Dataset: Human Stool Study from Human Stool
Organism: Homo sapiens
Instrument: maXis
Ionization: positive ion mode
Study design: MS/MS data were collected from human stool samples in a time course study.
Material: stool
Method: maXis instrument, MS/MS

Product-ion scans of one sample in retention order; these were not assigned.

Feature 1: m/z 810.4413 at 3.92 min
183.1473	342
187.1075	999
357.1790	363
369.2176	417
414.1999	399
454.2689	355
596.3548	363
606.3196	373
607.3066	391
624.3427	736

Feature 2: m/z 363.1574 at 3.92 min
120.0822	745
152.0717	871
166.0876	551
167.0919	406
183.0641	509
184.0425	309
194.0822	999
207.1159	525
213.1059	405
343.1175	316

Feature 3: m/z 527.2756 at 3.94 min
110.0731	278
120.0822	488
129.1039	246
164.0717	221
166.0602	222
187.1086	999
209.1033	946
215.1333	194
322.1892	222
525.2928	278

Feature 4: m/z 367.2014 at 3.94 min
110.0599	991
120.0805	557
165.1023	698
167.1178	730
188.0712	515
258.1374	999
278.1907	536
297.1240	366
309.1236	400
337.1208	416

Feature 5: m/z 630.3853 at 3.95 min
171.1121	396
185.0934	417
228.1308	373
257.0629	343
269.1645	475
297.1583	999
315.1673	647
383.2258	427
400.2544	454
428.2510	654

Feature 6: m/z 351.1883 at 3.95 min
103.0553	457
120.0812	999
138.0560	284
166.0881	258
167.0743	262
168.0988	326
180.1028	311
199.0847	246
201.1349	282
248.1370	265

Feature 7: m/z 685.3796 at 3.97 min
185.0922	153
199.1805	133
213.0872	489
229.1180	216
245.0766	205
342.1292	530
343.1316	92
441.2001	107
459.2108	999
460.2123	258

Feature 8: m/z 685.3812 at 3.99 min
185.0927	184
199.1810	100
213.0878	498
229.1185	237
245.0780	193
342.1310	411
343.1361	108
441.2000	143
459.2117	999
460.2174	190

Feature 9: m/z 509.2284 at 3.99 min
120.0812	546
166.0872	644
189.1022	135
201.1237	999
202.1273	147
229.1181	196
235.1079	794
236.1131	179
281.1140	749
282.1169	170

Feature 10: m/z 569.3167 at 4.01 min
110.0724	144
120.0840	144
129.1040	223
166.0863	145
171.1167	180
180.1025	271
183.1177	173
201.1232	162
230.1448	146
569.3174	999

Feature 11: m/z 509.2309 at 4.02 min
120.0818	458
136.0751	215
166.0874	521
180.1022	146
183.1134	162
201.1247	999
229.1196	324
235.1105	353
281.1151	420
282.1218	144

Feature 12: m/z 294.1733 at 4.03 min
93.0771	335
102.0918	428
131.0786	276
134.0607	418
148.0730	330
149.0607	999
178.0490	263
180.1019	367
193.0832	320
259.0979	278

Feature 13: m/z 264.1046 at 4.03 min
129.0715	80
130.0647	72
141.0705	92
143.0883	97
149.0625	150
189.0718	69
189.0918	101
191.0887	70
236.1057	74
264.1049	999

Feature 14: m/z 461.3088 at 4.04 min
166.0887	68
263.1430	123
332.2284	273
333.2315	106
369.1886	69
370.1942	87
397.2944	200
415.3023	532
416.3032	145
461.3094	999

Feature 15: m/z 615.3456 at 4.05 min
167.0847	532
180.1047	353
185.0947	521
201.1261	677
203.1415	372
229.1234	285
229.1564	345
280.1700	519
298.1814	389
387.2314	999

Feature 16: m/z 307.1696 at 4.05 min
95.0641	149
124.0750	180
136.0781	597
138.0950	655
152.0741	174
164.0746	820
165.0754	194
176.0738	175
180.1052	999
181.1081	169

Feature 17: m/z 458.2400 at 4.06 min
129.1044	230
130.0898	242
201.1258	241
207.1158	215
229.1575	179
332.2278	462
337.2167	186
369.1908	721
397.2944	483
415.3022	999

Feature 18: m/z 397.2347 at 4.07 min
120.0827	317
129.1050	777
173.1316	999
184.1128	111
209.0959	127
226.1220	252
244.1326	229
258.1654	153
373.1935	176
391.2053	148

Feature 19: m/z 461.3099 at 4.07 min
127.0888	212
136.0780	285
159.0954	173
180.1058	293
201.1261	182
242.0500	197
263.1439	298
332.2269	287
415.3038	529
461.3091	999

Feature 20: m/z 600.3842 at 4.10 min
143.1210	428
171.1157	906
203.1419	174
228.1375	248
242.1537	999
270.1847	137
299.1786	269
313.2292	210
341.2247	260
511.3371	139

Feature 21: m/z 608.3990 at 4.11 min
116.0756	318
133.0875	453
136.0764	613
162.0956	328
177.1159	560
180.1067	714
186.1274	324
245.1186	999
269.1263	378
606.2715	324

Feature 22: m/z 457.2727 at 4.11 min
116.0725	197
120.0835	41
155.1214	80
180.1058	54
187.1112	35
201.1275	999
202.1310	95
229.1218	365
229.1585	155
230.1246	87

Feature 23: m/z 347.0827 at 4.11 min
120.0833	741
180.1072	571
193.0544	430
207.0698	440
235.0655	431
242.0626	360
245.0882	412
263.0590	698
301.0777	611
329.0674	999

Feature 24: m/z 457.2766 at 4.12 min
116.0734	209
130.0905	74
155.1217	60
156.0795	56
180.1055	94
184.1003	65
201.1277	999
202.1306	112
229.1229	449
229.1585	107

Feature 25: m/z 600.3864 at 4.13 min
143.1200	554
171.1156	999
172.1206	220
228.1377	328
242.1541	940
270.1886	225
313.2273	232
341.2234	244
359.2331	221
412.2678	207

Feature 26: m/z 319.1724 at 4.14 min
164.0742	159
213.1063	172
227.1233	201
231.1169	305
241.1374	182
246.1407	999
247.1483	466
257.1699	732
283.1485	151
301.1609	467

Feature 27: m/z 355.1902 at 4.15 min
126.0922	79
136.0781	156
138.0567	79
152.0707	62
166.0500	134
180.0665	248
196.0985	999
197.1028	117
198.0786	251
212.0923	60

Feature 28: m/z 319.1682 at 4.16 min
106.0646	379
124.0760	795
150.0915	757
178.0894	424
227.1197	357
246.1391	999
247.1420	639
257.1666	515
301.1585	865
319.1663	539

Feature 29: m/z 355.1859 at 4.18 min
126.0915	86
136.0754	144
138.0552	113
152.0699	54
166.0499	74
180.0651	222
184.0619	54
196.0963	999
197.0980	109
198.0765	167

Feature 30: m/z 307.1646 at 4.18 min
123.0443	353
124.0767	145
136.0753	844
138.0917	469
152.0711	163
164.0699	891
180.1027	244
233.0674	234
261.1010	999
262.1038	185

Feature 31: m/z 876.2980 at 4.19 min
126.0538	999
163.0624	377
168.0652	295
198.0769	300
205.0698	280
240.0836	488
258.0981	379
276.1087	914
277.1075	311
438.1685	330

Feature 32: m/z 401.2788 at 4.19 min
120.0804	204
126.0913	235
129.1025	175
130.0867	242
132.1008	175
168.0676	190
180.1015	382
214.0796	168
276.1234	224
401.2787	999

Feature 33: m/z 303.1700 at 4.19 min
137.0589	123
138.0885	165
157.0664	113
164.0686	205
172.0430	113
174.1853	241
180.1015	999
181.1061	137
201.0907	151
233.0678	128

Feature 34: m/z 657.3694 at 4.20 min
110.0711	15
136.0777	28
164.0697	35
180.1031	32
181.0552	17
182.0802	25
330.1433	17
331.1645	22
347.1582	29
657.3714	999

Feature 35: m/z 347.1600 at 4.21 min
110.0710	214
120.0823	232
164.0733	230
164.1054	239
175.0752	309
180.1015	357
204.0635	409
317.0314	400
329.1135	222
347.1563	999

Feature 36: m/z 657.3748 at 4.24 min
129.1010	96
164.0724	182
180.1025	166
182.0835	435
215.1437	115
235.1055	107
301.1246	93
347.1598	132
524.1980	97
657.3745	999

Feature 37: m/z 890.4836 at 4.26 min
120.0841	141
227.1085	465
231.1764	98
276.1397	299
333.1646	162
340.1948	397
434.2130	205
457.2771	999
458.2788	283
890.4814	434

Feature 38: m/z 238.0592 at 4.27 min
146.0094	40
150.0417	33
160.0249	156
161.0337	102
178.0352	282
179.0441	999
180.0471	118
181.0429	44
238.0588	638

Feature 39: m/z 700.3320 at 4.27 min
120.0844	104
129.1060	264
164.0748	100
180.1096	125
182.0842	612
185.0949	121
215.1474	171
263.1458	999
264.1506	264
462.2488	143

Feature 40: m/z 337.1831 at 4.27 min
124.0795	110
136.0788	413
137.0829	40
150.0935	33
164.0739	999
165.0765	67
182.0844	220

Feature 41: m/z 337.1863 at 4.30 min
106.0669	68
120.0865	75
122.0625	80
124.0808	125
136.0791	552
164.0748	999
164.1069	97
165.0766	123
180.1051	125
182.0867	225

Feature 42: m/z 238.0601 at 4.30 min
98.0658	110
111.1103	120
136.0781	181
146.0142	124
161.0366	140
175.0811	117
178.0366	184
179.0442	999
216.1307	110
238.0617	525

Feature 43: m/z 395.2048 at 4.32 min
120.0830	73
164.0756	72
180.1040	64
190.0909	288
212.1115	75
226.1277	174
271.1256	999
272.1316	341
351.1780	276
352.1801	102

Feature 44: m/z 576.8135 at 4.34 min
120.0824	372
141.1037	532
169.0992	626
180.1040	269
192.0784	231
209.1046	999
286.1792	618
298.1453	375
299.1842	306
322.1900	559

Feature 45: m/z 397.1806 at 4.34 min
117.0723	82
118.0665	134
164.0715	175
190.0879	898
271.1234	219
272.1268	128
351.1740	999
352.1775	245
353.1770	73
397.1802	80

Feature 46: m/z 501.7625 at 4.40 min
116.0706	160
120.0812	223
129.1022	177
137.0600	211
180.1000	391
228.1008	181
327.1302	167
343.1700	273
345.1429	999
346.1469	254

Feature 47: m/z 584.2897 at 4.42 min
120.0778	224
129.1007	225
130.0656	317
132.0816	204
159.0918	999
160.0944	155
180.0999	337
234.1237	303
240.1359	192
262.1194	176

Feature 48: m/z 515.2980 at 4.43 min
110.0694	175
129.1026	116
162.1047	106
180.0998	171
225.1339	339
327.1784	102
373.1873	146
390.2144	999
391.2168	242
515.2994	573

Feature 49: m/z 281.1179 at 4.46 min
107.0502	999
120.0815	268
124.0810	253
145.0639	712
161.0605	615
180.1061	364
187.0741	268
224.0870	297
263.1073	301
281.1144	378

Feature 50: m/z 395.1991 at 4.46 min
120.0816	127
151.0779	107
180.0984	118
212.1081	159
226.1223	110
228.1031	186
271.1223	999
272.1279	344
273.1278	138
351.1723	216

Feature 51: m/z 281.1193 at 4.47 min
107.0494	999
120.0817	623
133.0660	404
145.0661	392
161.0616	982
187.0774	348
221.0966	308
224.0834	300
239.1090	458
281.1214	379

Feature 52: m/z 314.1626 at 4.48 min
107.0504	313
126.0927	999
133.0663	562
145.0655	220
161.0608	291
180.1026	220
196.1337	298
208.1340	213
236.1290	439
250.1441	188

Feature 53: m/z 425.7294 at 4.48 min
107.0483	161
116.0722	270
124.0749	205
129.1040	505
130.0650	238
143.1183	305
159.0908	262
170.0603	164
180.1040	999
240.1356	231

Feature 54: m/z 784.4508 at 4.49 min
180.1009	527
183.1467	317
213.0891	561
213.1601	536
226.1183	402
342.1284	632
343.2013	521
344.2049	697
459.2108	999
460.2101	418

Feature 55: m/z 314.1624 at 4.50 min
107.0506	178
126.0918	999
145.0682	201
182.1194	108
190.1179	110
196.1336	267
208.1334	189
236.1302	477
250.1461	166
281.1102	133

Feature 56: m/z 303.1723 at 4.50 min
108.0811	81
120.0803	94
124.0763	117
138.0921	178
162.0918	82
180.1028	999
181.0631	61
181.1073	66
213.0873	90
245.1664	109

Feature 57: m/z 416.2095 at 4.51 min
121.0284	315
129.1055	169
165.0559	999
180.1034	484
207.0656	554
211.0751	210
238.0390	164
251.0908	500
357.1346	381
414.2025	165

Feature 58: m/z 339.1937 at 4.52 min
136.0767	497
137.0803	45
164.0718	999
165.0747	94
182.0822	198

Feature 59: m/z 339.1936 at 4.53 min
136.0767	567
137.0796	45
164.0715	999
165.0756	108
182.0818	196

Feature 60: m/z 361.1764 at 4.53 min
120.0826	291
148.0747	247
167.1243	274
168.1036	235
180.1023	390
204.0636	999
205.0672	254
313.0760	252
359.1622	267
361.1730	890

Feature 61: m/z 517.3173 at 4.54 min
110.0723	231
162.1009	114
166.0862	40
180.1081	107
207.1248	102
208.1132	37
213.1350	99
225.1359	999
226.1378	178
517.3152	247

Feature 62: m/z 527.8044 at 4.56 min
129.1023	999
159.0909	489
199.1808	812
226.1556	947
256.1451	744
284.1403	381
341.1840	451
361.2101	417
414.7209	415
458.2643	822

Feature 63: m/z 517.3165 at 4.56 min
110.0715	482
126.0927	115
162.1031	237
168.1008	163
180.1018	218
213.1333	160
225.1346	999
226.1375	233
259.1546	110
517.3185	400

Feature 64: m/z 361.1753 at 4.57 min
127.0938	178
148.0739	186
166.0862	177
180.1038	400
192.1027	183
200.1074	163
204.0619	999
220.1350	217
231.1091	160
361.1719	799

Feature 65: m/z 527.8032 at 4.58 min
129.1035	431
180.1028	999
199.1791	165
226.1561	304
353.1118	172
412.3224	652
413.3234	260
430.3334	281
510.2887	467
511.2943	215

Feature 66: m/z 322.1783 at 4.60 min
108.0819	654
124.0764	153
138.0906	222
156.0996	136
166.0843	149
168.1006	456
180.1021	999
196.0988	122
245.1655	129
261.1605	131

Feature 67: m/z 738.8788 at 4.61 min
129.1022	251
164.0744	244
180.1024	999
182.0853	265
215.1348	269
233.1284	263
234.1253	263
305.1900	546
492.2112	277
737.3579	254

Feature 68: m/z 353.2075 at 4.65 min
105.0706	54
122.0610	52
126.0910	86
136.0749	182
180.1030	58
196.0969	999
197.1007	104
236.1184	48
269.1927	86
287.2032	47

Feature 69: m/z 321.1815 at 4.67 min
108.0811	599
124.0763	121
138.0915	164
150.0923	69
156.1025	105
166.0851	145
168.1018	332
180.1015	999
196.0958	93
245.1656	119

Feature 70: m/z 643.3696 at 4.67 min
138.0917	66
166.0859	251
168.1015	76
180.1018	651
181.1050	77
182.0820	70
245.1644	179
305.1863	999
306.1900	195
307.1913	42

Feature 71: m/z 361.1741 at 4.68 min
110.0699	100
148.0742	94
161.0574	101
180.1018	164
203.0674	98
204.0631	910
215.0784	93
225.1393	91
295.0681	91
361.1735	999

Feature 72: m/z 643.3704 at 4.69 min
138.0912	75
164.0699	62
166.0860	244
168.1004	82
180.1026	774
181.1051	117
182.0808	77
245.1647	161
305.1861	999
306.1906	276

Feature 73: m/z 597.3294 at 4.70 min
129.1034	187
166.0855	183
180.1016	999
343.1696	407
344.1724	781
345.1772	475
469.2560	204
472.2459	374
595.3179	190
597.3350	600

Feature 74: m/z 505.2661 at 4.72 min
120.0810	354
170.0573	328
180.1020	999
183.1135	257
202.1217	255
225.1240	346
231.1013	462
248.1266	917
249.1294	330
374.1389	536

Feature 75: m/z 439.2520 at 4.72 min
120.0808	163
126.0937	82
164.0732	72
180.1014	999
181.1044	120
196.0992	71
216.0996	72
217.0837	108
378.0975	95
420.1391	71

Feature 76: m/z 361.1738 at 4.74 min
126.0924	115
132.0808	151
136.0756	92
148.0741	139
164.0707	118
180.1035	188
204.0623	787
205.0685	106
220.1261	88
361.1748	999

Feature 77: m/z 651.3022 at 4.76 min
164.0714	761
180.1029	999
182.0826	608
305.1860	553
337.1228	599
338.1253	588
339.1373	491
361.1741	519
478.1937	975
619.2748	571

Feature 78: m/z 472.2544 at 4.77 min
136.0863	102
168.0760	341
170.0916	93
180.1015	117
182.0915	637
301.1644	76
329.1590	69
347.1707	999
348.1732	232
472.2535	221

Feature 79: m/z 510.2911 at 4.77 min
103.0518	336
120.0805	999
129.1018	861
156.0785	303
180.1011	490
201.1221	574
207.1106	483
216.1327	627
229.1525	569
316.1483	363

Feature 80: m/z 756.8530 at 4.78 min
120.0803	367
129.1034	477
130.0649	537
156.0760	545
159.0869	372
177.1029	394
180.1006	999
277.1185	392
305.1799	377
752.4084	399

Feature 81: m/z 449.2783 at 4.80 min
120.0813	441
126.0910	95
133.0850	110
143.1193	769
145.1327	121
166.0862	753
171.1131	999
180.1022	360
279.1711	260
284.1965	94

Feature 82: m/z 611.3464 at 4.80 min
343.1668	834
344.1737	830
345.1818	714
346.1855	207
470.2667	537
471.2691	182
486.2622	566
487.2658	170
609.3297	254
611.3468	999

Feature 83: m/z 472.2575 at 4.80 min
168.0761	99
180.1025	97
182.0918	105
301.1682	111
303.1811	53
329.1624	69
347.1728	999
348.1743	213
349.1768	43
472.2584	253

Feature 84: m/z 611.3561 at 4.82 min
166.0885	94
343.1714	140
344.1783	211
345.1873	941
346.1902	216
470.2744	999
471.2770	338
486.2697	657
487.2726	189
611.3572	993

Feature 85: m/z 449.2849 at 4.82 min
110.0693	226
120.0821	565
143.1202	999
166.0897	520
168.1043	328
171.1158	550
180.1062	609
308.1137	323
315.2393	220
431.3217	255

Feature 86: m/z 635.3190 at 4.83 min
343.1716	999
344.1750	244
345.1779	38
466.2404	45
467.2490	68
510.2335	56
511.2383	60
635.3204	204

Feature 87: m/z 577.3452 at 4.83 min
129.0676	355
138.0906	261
166.0913	282
180.1049	999
196.1445	575
197.1333	319
210.1114	285
214.1589	401
299.1798	326
575.3489	250

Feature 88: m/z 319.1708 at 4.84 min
106.0676	108
134.0621	169
135.0700	73
148.0782	999
149.0827	159
166.0890	801
167.0918	62
176.0732	240
194.0849	475
259.1484	70

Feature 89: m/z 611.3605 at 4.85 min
180.1063	117
343.1727	105
344.1794	140
345.1896	999
346.1925	208
470.2769	961
471.2789	277
486.2724	610
487.2750	210
611.3586	792

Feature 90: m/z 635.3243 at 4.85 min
180.1060	30
343.1739	999
344.1769	207
345.1774	39
466.2454	34
467.2514	78
510.2343	50
511.2400	36
633.3503	31
635.3235	159

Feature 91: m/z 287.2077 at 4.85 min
105.0730	312
131.0882	390
145.1053	433
147.1205	317
157.1045	358
159.1201	463
185.1379	475
213.1676	312
241.2006	999
287.2059	508

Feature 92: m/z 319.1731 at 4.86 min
106.0676	100
134.0633	266
135.0700	119
148.0789	999
149.0823	167
166.0906	867
176.0748	255
194.0854	647
195.0894	110
258.1212	103

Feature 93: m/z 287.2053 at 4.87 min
105.0720	893
143.0882	745
145.1026	667
150.9870	999
159.1202	818
161.0074	743
179.0172	651
185.1351	927
223.0076	691
241.1976	934

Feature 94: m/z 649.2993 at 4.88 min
166.0888	996
180.1039	541
297.1280	531
299.1460	842
315.1392	990
325.1223	999
337.1242	817
464.2244	794
478.2085	547
631.2862	785

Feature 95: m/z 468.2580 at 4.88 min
120.0820	56
180.1050	105
211.1274	47
271.1470	48
285.1643	160
343.1706	192
344.1791	999
345.1823	268
347.1750	110
468.2585	91

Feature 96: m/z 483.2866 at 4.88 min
116.0737	469
120.0835	697
129.1020	519
170.1185	422
177.1152	437
180.1050	999
194.0820	416
213.1270	454
338.1338	604
360.1545	408

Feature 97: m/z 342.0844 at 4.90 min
168.0698	288
176.0285	198
203.0385	536
205.0353	241
289.1054	182
297.0614	322
324.0735	999
325.0746	240
326.0727	292
342.0851	483

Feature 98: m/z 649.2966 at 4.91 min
166.0882	431
180.1026	999
299.1413	506
337.1225	568
339.1351	604
464.2244	481
478.2032	757
479.2114	532
482.2357	589
619.2817	594

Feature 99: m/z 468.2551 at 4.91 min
166.0888	134
180.1032	341
182.0932	126
285.1650	159
329.1771	114
343.1678	305
344.1776	999
345.1825	331
466.3155	145
468.2514	139

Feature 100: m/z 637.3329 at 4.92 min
343.1702	341
344.1787	999
345.1811	199
469.2637	150
470.2678	51
512.2467	100
513.2497	37
637.3334	349
